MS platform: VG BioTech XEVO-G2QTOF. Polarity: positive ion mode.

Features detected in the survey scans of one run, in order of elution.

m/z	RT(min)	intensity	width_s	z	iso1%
450.741	0.84	4.6e2	1	-	-
114.893	0.84	6.7e2	1	-	-
200.913	0.84	5.8e2	1	-	-
394.022	0.84	5.2e2	1	-	-
408.923	0.84	4.4e2	1	-	-
386.740	0.84	3.5e2	1	-	-
421.042	0.84	6.9e2	1	-	-
380.882	0.84	6.1e2	1	-	-
324.963	0.84	5.9e2	1	-	-
410.985	0.84	5.9e2	2	-	-
249.912	0.84	4.9e2	1	-	-
165.966	0.84	4.3e2	1	-	-
480.839	0.84	3.8e2	1	-	-
367.986	0.84	3.5e2	1	-	-
490.969	0.84	3.2e2	1	-	-
490.981	0.84	5.0e2	1	-	-
417.925	0.84	4.5e2	1	-	-
259.984	0.84	7.9e2	1	-	-
296.922	0.84	7.1e2	1	-	-
409.014	0.84	5.0e2	1	-	-
282.905	0.84	3.7e2	1	-	-
195.067	0.84	3.4e2	1	-	-
383.845	0.84	7.7e2	0	-	-
133.060	0.84	6.6e2	0	-	-
321.845	0.84	5.6e2	1	-	-
382.869	0.84	5.4e2	1	-	-
482.944	0.84	5.4e2	1	-	-
394.997	0.84	5.0e2	1	-	-
298.920	0.84	3.7e2	1	-	-
480.945	0.85	6.1e2	1	-	-
236.991	0.85	5.5e2	1	-	-
286.783	0.85	4.6e2	1	-	-
470.810	0.85	3.8e2	1	-	-
421.801	0.85	3.7e2	1	-	-
439.920	0.85	3.5e2	1	-	-
105.111	0.85	5.3e2	1	-	-
171.016	0.85	5.1e2	1	-	-
291.979	0.85	3.7e2	1	-	-
157.108	0.85	8.6e2	2	-	-
186.036	0.85	7.8e2	1	-	-
532.813	0.85	3.6e2	1	-	-
380.061	0.85	3.4e2	2	-	-
395.919	0.85	3.3e2	1	-	-
350.777	0.85	3.1e2	1	-	-
383.851	0.85	8.1e2	1	-	-
358.920	0.85	7.4e2	1	-	-
106.050	0.85	3.2e2	1	-	-
484.718	0.85	7.0e2	1	-	-
110.071	0.85	3.2e2	1	-	-
156.077	0.86	8.5e2	1	-	-
304.154	0.86	8.2e2	1	-	-
286.140	0.86	6.8e2	2	-	-
134.047	0.86	6.3e2	1	-	-
116.035	0.86	6.0e2	1	-	-
331.104	0.86	3.6e2	1	-	-
544.739	0.86	3.3e2	1	-	-
349.008	0.86	8.2e2	1	-	-
134.044	0.86	5.7e2	2	-	-
292.817	0.86	5.4e2	1	-	-
448.768	0.86	3.5e2	2	-	-
207.015	0.86	3.4e2	1	-	-
320.973	0.86	3.3e2	2	-	-
585.663	0.86	3.2e2	1	-	-
449.736	0.86	9.0e2	1	-	-
168.007	0.86	5.7e2	1	-	-
331.099	0.86	5.1e2	1	-	-
312.829	0.86	4.9e2	1	-	-
101.071	0.86	4.2e2	1	-	-
431.999	0.86	4.0e2	3	-	-
323.943	0.86	7.3e2	2	-	-
298.996	0.86	6.0e2	1	-	-
448.757	0.86	4.3e2	1	-	-
171.015	0.86	4.3e2	1	-	-
472.879	0.86	3.7e2	3	-	-
286.146	0.86	3.5e2	1	-	-
459.879	0.86	3.2e2	1	-	-
186.034	0.86	8.3e2	1	-	-
348.865	0.86	3.7e2	1	-	-
373.027	0.86	3.4e2	2	-	-
279.046	0.86	3.4e2	2	-	-
582.693	0.86	3.3e2	2	-	-
275.847	0.87	7.9e2	1	-	-
120.064	0.87	5.1e2	1	-	-
313.803	0.87	7.8e2	1	-	-
209.959	0.87	6.3e2	2	-	-
298.990	0.87	5.3e2	1	-	-
127.041	0.87	3.8e2	1	-	-
304.148	0.87	3.5e2	1	-	-
223.972	0.87	3.2e2	1	-	-
414.749	0.87	4.9e2	1	-	-
320.960	0.87	3.2e2	1	-	-
139.915	0.87	9.2e2	2	-	-
411.779	0.87	3.8e2	2	-	-
240.870	0.87	5.7e2	1	-	-
102.055	0.88	4.4e2	5	-	-
449.733	0.88	4.2e2	1	-	-
208.969	0.88	4.3e2	0	-	-
224.992	0.88	3.6e2	1	-	-
298.994	0.88	5.6e2	2	-	-
213.070	0.88	4.8e2	1	-	-
